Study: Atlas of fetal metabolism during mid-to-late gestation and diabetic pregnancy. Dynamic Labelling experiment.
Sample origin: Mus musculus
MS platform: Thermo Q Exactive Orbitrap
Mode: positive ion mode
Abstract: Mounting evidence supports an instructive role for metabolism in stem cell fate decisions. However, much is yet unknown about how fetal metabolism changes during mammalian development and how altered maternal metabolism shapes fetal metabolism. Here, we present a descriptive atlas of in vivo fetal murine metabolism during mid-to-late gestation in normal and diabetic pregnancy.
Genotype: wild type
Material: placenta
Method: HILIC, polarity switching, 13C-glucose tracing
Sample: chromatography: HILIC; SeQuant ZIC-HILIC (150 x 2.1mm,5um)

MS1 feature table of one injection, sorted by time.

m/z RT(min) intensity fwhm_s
79.0217 0.18 8.9e5 13
79.0218 1.01 9.2e5 13
114.0914 1.01 1.9e5 23
79.0217 1.12 1.1e6 30
171.1126 1.50 5.8e5 40
104.0709 1.50 1.7e5 89
504.3226 1.61 1.2e6 12
654.3301 1.66 1.7e6 12
149.0232 1.71 8.0e5 14
547.3979 1.71 7.4e5 12
338.3408 1.71 6.5e5 14
447.3457 1.71 4.9e5 12
663.4518 1.71 4.8e5 12
419.3143 1.71 4.6e5 12
83.0854 1.71 4.1e5 14
305.1371 1.71 3.0e5 14
680.4793 1.71 2.3e5 14
768.5507 1.71 2.0e5 17
282.2785 1.76 7.9e8 14
563.5499 1.76 1.4e8 11
280.2633 1.76 1.4e8 14
284.2941 1.76 3.2e7 14
561.5345 1.76 3.0e7 11
265.2523 1.76 2.2e7 14
263.2367 1.76 2.1e7 14
247.2417 1.76 7.7e6 14
298.2734 1.76 5.9e6 14
245.2260 1.76 5.8e6 14
296.2576 1.76 5.3e6 14
310.3096 1.76 3.9e6 11
782.5679 1.76 3.6e6 18
198.1850 1.76 2.5e6 14
559.5192 1.76 2.2e6 14
212.2006 1.76 2.1e6 14
109.1014 1.76 2.0e6 14
184.1694 1.76 2.0e6 14
810.5989 1.76 1.8e6 21
226.2162 1.76 1.8e6 11
170.1537 1.76 1.7e6 14
142.1225 1.76 1.6e6 14
591.5811 1.76 1.6e6 11
70.5690 1.76 1.6e6 14
118.0652 1.76 1.5e6 14
156.1381 1.76 1.5e6 14
312.3250 1.76 1.3e6 11
240.2319 1.76 1.3e6 11
806.5671 1.76 1.2e6 14
170.1173 1.76 1.2e6 11
808.5828 1.76 1.1e6 18
734.5678 1.76 1.1e6 21
163.1479 1.76 1.0e6 14
135.1167 1.76 1.0e6 14
128.1070 1.76 9.2e5 11
153.0908 1.76 8.0e5 11
107.0857 1.76 7.9e5 11
123.1168 1.76 7.4e5 14
71.0853 1.76 7.2e5 11
177.1636 1.76 7.1e5 14
125.0961 1.76 6.4e5 11
135.0803 1.76 6.4e5 11
182.1538 1.76 6.2e5 14
121.1012 1.76 5.9e5 14
147.1166 1.76 5.3e5 11
224.2006 1.76 5.3e5 14
279.2312 1.76 5.1e5 14
188.1278 1.76 5.0e5 11
179.1792 1.76 4.9e5 14
111.0806 1.76 4.9e5 12
72.0438 1.76 4.8e5 11
191.1792 1.76 4.8e5 14
593.5965 1.76 4.7e5 11
834.5977 1.76 4.7e5 14
167.1429 1.76 4.7e5 14
175.1479 1.76 4.5e5 14
137.1323 1.76 4.5e5 11
611.5336 1.76 4.3e5 11
95.0857 1.76 4.0e5 9
399.2498 1.76 4.0e5 11
119.0856 1.76 3.8e5 14
100.0760 1.76 3.3e5 14
168.1381 1.76 3.3e5 11
151.1479 1.76 3.3e5 14
195.1741 1.76 3.3e5 14
133.1011 1.76 3.3e5 14
139.1116 1.76 3.2e5 18
594.6004 1.76 3.1e5 11
70.8198 1.76 3.1e5 11
756.5517 1.76 2.9e5 14
154.1224 1.76 2.9e5 14
151.1116 1.76 2.9e5 14
137.0959 1.76 2.7e5 18
205.1949 1.76 2.6e5 11
81.0701 1.76 2.5e5 11
277.2155 1.76 2.3e5 14
97.0651 1.76 2.3e5 21
165.1273 1.76 2.2e5 14
111.1170 1.76 2.2e5 11
152.1068 1.76 2.1e5 14
209.1897 1.76 2.0e5 14
86.0595 1.76 1.8e5 18
